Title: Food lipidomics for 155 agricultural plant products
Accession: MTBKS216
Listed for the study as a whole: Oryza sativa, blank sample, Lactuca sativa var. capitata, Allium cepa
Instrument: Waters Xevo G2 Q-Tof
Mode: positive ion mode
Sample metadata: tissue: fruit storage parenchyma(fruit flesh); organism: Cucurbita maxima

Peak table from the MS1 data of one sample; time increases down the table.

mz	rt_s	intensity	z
171.146	73	3.7e2	-
141.960	73	2.6e2	-
316.316	74	5.5e2	-
155.974	74	6.9e2	-
211.107	74	3.2e2	-
309.112	74	2.9e2	-
200.206	75	2.9e2	-
139.046	75	2.5e2	-
267.171	75	5.6e2	-
259.192	76	3.8e2	-
197.035	76	3.6e2	-
251.126	76	2.5e2	-
190.956	76	7.1e2	-
316.282	76	6.8e2	-
309.119	76	3.7e2	-
200.193	76	3.1e2	-
266.145	76	3.7e2	-
519.325	76	3.5e2	-
167.033	76	3.1e2	-
205.087	77	9.6e2	-
170.131	77	5.6e2	-
199.170	77	3.1e2	-
167.037	77	2.6e2	-
209.081	77	8.2e2	-
239.157	77	3.7e2	-
103.956	77	3.2e2	-
265.142	78	9.2e2	-
316.316	78	2.8e2	-
191.074	78	2.9e2	-
280.166	78	2.6e2	-
182.986	79	5.8e2	-
316.282	79	5.3e2	-
129.102	79	2.7e2	-
171.100	79	5.6e2	-
207.159	79	3.5e2	-
188.958	80	9.4e2	-
171.151	80	2.4e2	-
167.035	80	2.4e2	-
149.930	80	9.8e2	-
147.932	81	9.4e2	-
182.981	81	3.0e2	-
182.987	82	5.4e2	-
155.975	82	4.9e2	-
155.973	82	4.2e2	-
195.122	82	2.5e2	-
147.928	83	9.9e2	-
103.952	83	2.7e2	-
196.999	84	7.0e2	-
182.987	84	4.8e2	-
519.327	85	3.6e2	-
129.104	85	2.4e2	-
170.129	86	4.9e2	-
147.931	86	1.1e3	-
207.159	86	3.6e2	-
171.151	86	4.5e2	-
147.938	86	4.0e2	-
149.936	87	8.2e2	-
146.982	87	2.9e2	-
197.003	88	7.0e2	-
332.323	88	4.3e2	-
199.172	88	2.5e2	-
147.933	88	1.0e3	-
277.219	88	3.1e2	-
275.255	88	2.4e2	-
144.983	88	1.0e3	-
188.959	88	8.8e2	-
182.987	88	5.8e2	-
353.270	89	3.8e2	-
318.299	90	6.8e2	-
171.149	90	4.9e2	-
149.929	90	1.0e3	-
353.259	91	3.3e2	-
518.323	91	2.9e2	-
149.024	91	5.7e2	-
129.104	91	2.4e2	-
144.985	92	7.0e2	-
197.005	92	6.2e2	-
155.976	93	5.8e2	-
188.962	94	8.6e2	-
197.002	94	5.4e2	-
149.025	94	3.9e2	-
209.083	95	2.9e2	-
155.973	95	4.2e2	-
146.981	95	3.6e2	-
171.140	95	3.5e2	-
301.212	95	3.0e2	-
710.476	95	2.5e2	-
688.494	96	3.2e2	-
199.174	96	2.7e2	-
207.161	97	3.6e2	-
171.147	97	4.2e2	-
190.957	97	9.3e2	-
234.053	97	2.6e2	-
171.130	98	3.1e2	-
285.335	98	3.0e2	-
403.236	98	3.7e2	-
182.990	98	3.6e2	-
149.931	99	1.0e3	-
342.305	99	3.2e2	-
329.159	99	3.3e2	-
